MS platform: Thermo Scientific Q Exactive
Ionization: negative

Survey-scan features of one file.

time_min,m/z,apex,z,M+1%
7.95,138.019,3.3e5,-,-
7.95,106.041,2.8e5,1,7
7.97,136.991,8.3e4,-,-
7.97,268.801,5.3e4,-,-
8.00,250.981,4.0e5,-,-
8.00,148.906,1.7e5,-,-
8.00,156.018,6.7e4,-,-
8.00,293.028,5.9e4,-,-
8.00,183.069,5.6e4,-,-
8.00,251.981,4.1e4,-,-
8.02,210.931,4.4e5,-,-
8.02,143.107,2.7e5,-,-
8.02,252.978,1.6e5,-,-
8.02,129.092,1.5e5,-,-
8.02,219.175,1.3e5,-,-
8.02,209.934,1.1e5,-,-
8.02,115.939,9.8e4,-,-
8.02,128.900,7.7e4,-,-
8.02,245.052,6.2e4,-,-
8.02,250.047,6.0e4,-,-
8.02,310.973,4.9e4,-,-
8.02,253.032,4.3e4,-,-
8.02,252.045,4.1e4,-,-
8.02,270.798,4.0e4,-,-
8.04,101.061,3.9e5,-,-
8.04,235.072,3.8e5,1,12
8.04,123.946,8.4e4,-,-
8.04,158.126,5.5e4,-,-
8.07,245.060,1.8e5,-,-
8.07,123.858,9.7e4,-,-
8.07,86.024,8.2e4,-,-
8.07,125.855,7.3e4,-,-
8.07,140.964,5.7e4,-,-
8.09,411.107,3.9e5,1,16
8.09,435.151,2.7e5,1,18
8.09,375.131,2.2e5,1,17
8.09,199.170,1.8e5,-,-
8.09,311.103,9.6e4,-,-
8.09,438.126,4.5e4,-,-
8.12,157.036,4.3e5,-,-
8.12,186.103,3.5e5,-,-
8.12,255.088,2.5e5,1,12
8.12,288.909,6.2e4,-,-
8.12,193.013,5.9e4,-,-
8.12,359.151,4.3e4,-,-
8.14,156.001,1.6e5,-,-
8.14,232.924,7.1e4,-,-
8.16,165.019,6.9e4,-,-
8.19,286.912,1.4e5,-,-
8.21,235.953,3.0e5,-,-
8.21,85.999,1.3e5,-,-
8.21,79.939,8.8e4,-,-
8.21,199.058,4.8e4,-,-
8.26,163.082,1.2e5,-,-
8.26,281.107,9.2e4,-,-
8.29,244.109,1.4e5,-,-
8.29,114.976,4.6e4,-,-
8.31,123.946,8.1e4,-,-
8.31,125.945,6.1e4,-,-
8.31,141.071,5.6e4,-,-
8.34,173.957,4.9e4,-,-
8.34,183.092,4.8e4,-,-
8.36,123.858,8.4e4,-,-
8.36,140.963,6.1e4,-,-
8.41,74.961,5.2e4,-,-
8.41,156.965,4.7e4,-,-
8.43,224.803,2.2e5,-,-
8.43,174.036,1.7e5,-,-
8.43,156.998,1.1e5,-,-
8.43,232.979,6.4e4,-,-
8.43,313.931,5.4e4,-,-
8.43,176.033,5.4e4,-,-
8.48,172.088,4.2e4,-,-
8.51,226.801,1.1e5,-,-
8.53,235.068,5.6e4,-,-
8.56,146.908,4.2e5,-,-
8.58,259.113,1.4e5,1,15
8.65,153.103,2.1e5,-,-
8.65,148.906,1.9e5,-,-
8.65,176.002,1.9e5,-,-
8.65,313.097,7.8e4,-,-
8.68,161.035,7.9e4,-,-
8.68,176.983,6.0e4,-,-
8.70,336.135,1.5e5,1,19
8.70,89.051,8.8e4,-,-
8.73,109.040,2.7e5,-,-
8.73,185.043,6.3e4,-,-
8.73,189.041,5.1e4,-,-
8.75,71.013,6.6e4,-,-
8.75,134.061,4.2e4,-,-
8.77,103.006,1.0e5,-,-
8.77,88.997,7.3e4,-,-
8.80,121.944,1.7e5,-,-
8.80,103.074,6.5e4,-,-
8.80,198.892,4.0e4,-,-
8.80,153.922,4.0e4,-,-
8.82,150.948,7.1e4,-,-
8.82,206.045,6.4e4,-,-
8.82,176.981,4.2e4,-,-
8.85,132.982,7.9e4,-,-
8.85,89.051,5.3e4,-,-
8.87,128.035,2.3e5,-,-
8.87,140.964,7.7e4,-,-
8.87,181.009,6.9e4,-,-
8.87,90.971,6.1e4,-,-
8.87,223.020,4.8e4,-,-
8.87,84.045,4.4e4,-,-
8.87,108.937,4.3e4,-,-
8.89,123.988,7.3e4,-,-
8.92,236.992,4.5e4,-,-
8.94,278.000,1.2e5,-,-
8.94,236.953,1.1e5,-,-
8.94,283.023,5.9e4,-,-
8.94,307.067,4.8e4,-,-
8.97,285.085,3.5e5,-,-
8.97,235.072,1.9e5,-,-
8.97,225.064,1.9e5,-,-
8.97,127.001,6.8e4,-,-
8.97,361.071,6.1e4,-,-
8.99,72.009,9.4e4,-,-
8.99,241.056,6.9e4,-,-
8.99,164.040,6.4e4,-,-
8.99,118.004,4.8e4,-,-
8.99,258.921,4.7e4,-,-
9.01,142.066,3.2e5,-,-
9.01,204.079,2.4e5,-,-
9.01,407.172,2.2e5,1,28
9.01,299.070,2.0e5,-,-
9.01,288.060,1.4e5,-,-
9.01,146.987,8.4e4,-,-
9.01,159.092,8.1e4,-,-
9.01,88.997,7.4e4,-,-
9.01,314.905,5.7e4,-,-
9.01,616.214,5.3e4,-,-
9.01,489.109,5.1e4,-,-
9.01,151.026,4.6e4,-,-
9.01,481.095,4.0e4,-,-
9.04,390.143,4.3e5,1,21
9.04,239.059,2.4e5,-,-
9.04,429.154,2.2e5,1,32
9.04,146.061,1.7e5,-,-
9.04,312.908,1.6e5,-,-
9.04,148.040,1.4e5,-,-
9.04,356.171,1.4e5,-,-
9.04,158.939,1.1e5,-,-
9.04,487.112,1.0e5,-,-
9.04,318.999,9.1e4,-,-
9.04,262.048,7.7e4,-,-
9.04,448.102,7.1e4,-,-
9.04,320.997,7.1e4,-,-
9.04,342.028,6.9e4,-,-
9.04,425.123,6.2e4,-,-
9.04,210.040,6.2e4,-,-
9.04,112.999,5.4e4,-,-
9.04,309.170,4.7e4,-,-
9.04,186.055,4.5e4,-,-
9.04,196.025,4.1e4,-,-
9.04,130.066,4.1e4,-,-
9.04,168.030,4.1e4,-,-
9.04,252.941,4.0e4,-,-
9.04,327.086,4.0e4,-,-
9.06,302.106,2.8e5,1,14
9.06,194.905,2.7e5,-,-
9.06,202.991,1.9e5,1,23
9.06,123.946,1.4e5,-,-
9.06,445.091,1.3e5,-,-
9.06,450.085,1.3e5,-,-
9.06,265.074,1.1e5,-,-
9.06,99.926,1.0e5,-,-
9.06,348.139,9.1e4,-,-
9.06,330.918,9.1e4,-,-
9.06,571.186,8.2e4,-,-
9.06,169.087,8.1e4,-,-
9.06,398.123,8.1e4,-,-
9.06,223.033,7.4e4,-,-
9.06,159.066,6.2e4,-,-
9.06,99.020,5.6e4,-,-
9.06,220.971,5.5e4,-,-
9.06,145.050,5.4e4,-,-
9.06,157.006,5.0e4,-,-
9.06,247.989,4.3e4,-,-
9.06,412.125,4.0e4,-,-
9.06,171.020,4.0e4,-,-
9.08,119.050,4.0e5,-,-
9.08,200.048,3.3e5,-,-
9.08,118.066,3.1e5,-,-
9.08,124.984,1.9e5,-,-
9.08,340.033,1.9e5,-,-
9.08,385.108,1.3e5,-,-
9.08,334.152,1.2e5,-,-
9.08,221.154,1.2e5,-,-
9.08,338.037,1.1e5,-,-
9.08,248.054,1.0e5,-,-
9.08,442.084,8.8e4,-,-
9.08,137.024,7.6e4,-,-
9.08,131.071,6.2e4,-,-
9.08,452.083,6.2e4,-,-
9.08,78.919,5.0e4,-,-
9.08,332.915,4.9e4,-,-
9.08,224.056,4.0e4,-,-
9.11,171.102,1.2e5,-,-
9.11,427.118,1.1e5,-,-
9.11,115.920,1.1e5,-,-
9.11,158.061,9.5e4,-,-
9.11,202.045,9.3e4,-,-
9.11,532.175,9.2e4,-,-
9.11,403.073,8.7e4,-,-
9.11,577.204,6.8e4,-,-
9.11,236.879,6.7e4,-,-
9.11,447.086,6.0e4,-,-
9.11,235.181,5.2e4,-,-
9.11,261.059,4.9e4,-,-
9.11,538.192,4.8e4,-,-
9.11,238.004,4.6e4,-,-
9.11,207.865,4.2e4,-,-
9.11,284.095,4.2e4,-,-
9.13,203.868,2.1e5,-,-
9.13,224.027,2.0e5,-,-
9.13,249.049,1.6e5,-,-
9.13,306.083,1.2e5,-,-
9.13,167.078,9.9e4,-,-
9.13,411.141,7.8e4,-,-
9.13,168.041,7.7e4,-,-
9.13,409.091,6.2e4,-,-
9.13,391.125,6.0e4,-,-
9.13,273.972,5.7e4,-,-
9.13,236.063,5.6e4,-,-
9.13,367.106,4.9e4,-,-
9.13,117.034,4.1e4,-,-
9.15,223.798,3.8e5,-,-
9.15,204.064,2.9e5,-,-
9.15,164.048,2.1e5,-,-
9.15,215.837,1.7e5,-,-
9.15,164.102,9.6e4,-,-
9.15,93.034,9.6e4,-,-
9.15,164.043,7.1e4,-,-
9.15,433.135,5.8e4,-,-
9.15,163.063,4.9e4,-,-
9.15,241.217,4.8e4,-,-
9.15,201.051,4.4e4,-,-
9.15,220.146,4.2e4,-,-
9.18,218.006,2.1e5,-,-
9.18,205.867,2.0e5,-,-
9.18,117.928,8.8e4,-,-
9.18,166.072,8.1e4,-,-
9.18,262.022,6.4e4,-,-
9.18,160.935,5.2e4,-,-
9.18,185.082,4.1e4,-,-
9.20,101.061,3.6e5,-,-
9.20,267.094,3.5e5,-,-
9.20,204.098,1.1e5,-,-
9.20,125.854,9.5e4,-,-
9.20,298.016,6.2e4,-,-
9.20,240.075,5.9e4,-,-
9.20,250.144,5.0e4,-,-
9.20,327.181,4.7e4,-,-
9.22,115.040,3.7e5,-,-
9.22,189.070,3.3e5,-,-
9.22,201.124,1.6e5,-,-
9.22,238.039,1.3e5,-,-
9.22,123.857,9.2e4,-,-
9.22,323.064,7.7e4,-,-
9.22,190.051,7.6e4,-,-
9.22,210.040,7.5e4,-,-
9.22,238.877,5.7e4,-,-
9.22,166.014,5.2e4,-,-
9.22,328.077,5.0e4,-,-
9.22,332.011,4.4e4,-,-
9.22,467.110,4.2e4,-,-
9.25,88.040,1.8e5,-,-
9.25,280.050,1.5e5,-,-
9.25,256.006,8.4e4,-,-
9.25,125.944,8.3e4,-,-
9.25,207.077,8.1e4,-,-
9.25,286.067,7.9e4,-,-
9.25,122.024,5.7e4,-,-
9.25,187.107,4.1e4,-,-
9.25,216.051,4.1e4,-,-
9.25,167.065,4.0e4,-,-
9.27,219.006,6.1e4,-,-
9.27,193.910,5.0e4,-,-
9.29,221.104,6.7e4,-,-
9.29,385.072,5.7e4,-,-
9.29,114.897,4.6e4,-,-
9.29,362.053,4.2e4,-,-
9.32,276.062,4.3e5,1,10
9.32,318.028,2.2e5,-,-
9.32,112.985,1.5e5,-,-
9.32,244.099,1.3e5,-,-
9.32,346.015,8.5e4,-,-
9.32,405.164,7.9e4,-,-
9.32,364.124,7.3e4,-,-
9.32,282.096,6.7e4,-,-
9.32,165.019,6.4e4,-,-
9.32,334.020,6.0e4,-,-
9.32,236.992,4.9e4,-,-
9.34,303.081,3.6e5,-,-
9.34,219.101,3.1e5,-,-
9.34,300.106,3.0e5,-,-
9.34,445.199,2.1e5,1,22
9.34,459.195,1.2e5,-,-
9.34,240.085,1.0e5,-,-
9.34,388.183,6.7e4,-,-
9.34,437.505,5.4e4,-,-
9.34,392.068,5.2e4,-,-
9.34,444.203,5.2e4,-,-
9.34,298.043,5.2e4,-,-
9.34,316.071,4.9e4,-,-
9.34,202.987,4.4e4,-,-
9.37,105.989,4.4e5,-,-
9.37,141.070,9.8e4,-,-
9.37,181.009,5.2e4,-,-
9.37,254.208,5.0e4,-,-
9.37,218.998,4.6e4,-,-
9.37,376.092,4.5e4,-,-
9.37,127.040,4.4e4,-,-
9.37,223.020,4.3e4,-,-
9.37,183.004,4.1e4,-,-
9.39,138.019,3.6e5,-,-
9.39,281.249,8.8e4,-,-
9.39,123.988,4.9e4,-,-
9.41,181.073,3.6e5,-,-
9.41,233.064,1.2e5,-,-
9.41,260.083,1.0e5,-,-
9.41,132.982,9.0e4,-,-
9.41,219.006,6.6e4,-,-
9.41,185.118,4.8e4,-,-
9.41,229.009,4.3e4,-,-
9.41,99.045,4.1e4,-,-
9.44,164.004,3.9e5,-,-
9.44,242.151,8.4e4,-,-
9.44,143.021,5.6e4,-,-
9.44,157.077,4.2e4,-,-
9.46,99.046,4.1e4,-,-
9.48,131.042,2.8e5,-,-
9.48,130.103,2.3e5,-,-
9.48,130.108,2.3e5,-,-
9.48,317.148,1.9e5,-,-
9.48,321.080,1.4e5,-,-
9.48,221.154,1.2e5,-,-
9.48,295.166,1.1e5,-,-
9.48,171.831,1.1e5,-,-
9.48,132.044,7.6e4,-,-
9.48,122.024,7.3e4,-,-
9.48,311.043,7.1e4,-,-
9.48,393.134,6.5e4,-,-
9.48,110.036,6.3e4,-,-
9.48,80.916,5.6e4,-,-
9.48,464.207,5.3e4,-,-
9.48,226.013,4.6e4,-,-
9.51,225.795,3.6e5,-,-
9.51,194.045,3.2e5,-,-
9.51,283.264,3.0e5,-,-
9.51,382.116,1.8e5,-,-
9.51,219.077,1.3e5,-,-
9.51,242.078,1.2e5,-,-
9.51,102.056,1.2e5,-,-
9.51,227.793,1.1e5,-,-
9.51,227.074,1.1e5,-,-
9.51,409.147,1.1e5,-,-
9.51,221.111,9.8e4,-,-
9.51,304.052,8.3e4,-,-
9.51,198.954,6.9e4,-,-
9.51,318.142,6.2e4,-,-
9.51,125.035,5.3e4,-,-
9.53,188.046,4.6e5,-,-
9.53,113.061,2.1e5,-,-
9.53,377.122,1.7e5,-,-
9.53,414.245,1.1e5,-,-
9.53,162.056,9.5e4,-,-
9.53,105.955,8.3e4,-,-
9.53,439.218,7.5e4,-,-
9.53,512.285,7.5e4,-,-
9.53,235.061,6.4e4,-,-
9.55,167.836,3.6e5,-,-
9.55,430.223,3.2e5,1,26
9.55,191.040,2.6e5,-,-
9.55,136.861,2.0e5,-,-
9.55,299.137,1.5e5,-,-
9.55,120.016,1.5e5,-,-
9.55,371.179,1.0e5,-,-
9.55,77.015,1.0e5,-,-
9.55,219.020,8.9e4,-,-
9.55,113.035,7.1e4,-,-
9.55,384.115,6.9e4,-,-
9.55,126.056,6.3e4,-,-
9.57,169.833,3.4e5,-,-
9.57,76.970,3.3e5,-,-
9.57,343.172,2.1e5,-,-
9.57,228.064,1.2e5,-,-
9.57,171.832,1.2e5,-,-
9.57,399.142,1.1e5,-,-
9.57,175.001,9.9e4,-,-
9.57,308.044,9.7e4,-,-
9.57,136.040,8.5e4,-,-
9.57,166.064,8.0e4,-,-
9.57,379.118,7.6e4,-,-
9.57,436.239,7.4e4,-,-
9.57,453.189,6.1e4,-,-
9.57,131.079,4.6e4,-,-
